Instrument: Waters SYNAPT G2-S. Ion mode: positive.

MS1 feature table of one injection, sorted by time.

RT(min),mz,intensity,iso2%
0.30,761.3946,4.1e2,-
0.38,796.7376,4.7e2,-
0.38,584.4671,3.4e2,-
0.38,298.0475,2.5e2,-
0.38,236.2000,2.4e2,-
0.44,371.0992,3.7e2,-
0.44,509.3508,3.3e2,-
0.44,181.1328,3.3e2,-
0.44,124.1123,2.9e2,-
0.44,101.0601,2.1e2,-
0.52,182.1734,3.5e2,-
0.52,445.0808,2.9e2,-
0.52,808.7278,2.5e2,-
0.52,282.9924,2.4e2,-
0.57,246.1236,4.3e2,-
0.57,210.1599,3.4e2,-
0.57,817.6665,3.0e2,-
0.57,665.4171,2.8e2,-
0.57,429.2943,2.3e2,-
0.63,343.9901,4.0e2,-
0.63,271.1489,3.8e2,-
0.63,556.4384,2.3e2,-
0.63,366.1614,2.2e2,-
0.63,505.1065,2.0e2,-
0.63,459.3059,1.8e2,-
0.71,848.7619,2.8e2,-
0.71,256.2636,2.6e2,-
0.71,355.2842,2.2e2,-
0.77,227.1834,5.8e2,-
0.77,415.2522,3.4e2,-
0.77,837.7554,2.9e2,-
0.77,605.3979,2.9e2,-
0.85,170.1320,5.1e2,-
0.85,388.2514,2.5e2,-
0.91,613.1859,9.7e2,-
0.91,709.1308,4.4e2,-
0.91,845.6983,3.2e2,-
0.91,158.0139,2.3e2,-
0.99,192.1384,7.4e2,-
0.99,388.3886,3.1e2,-
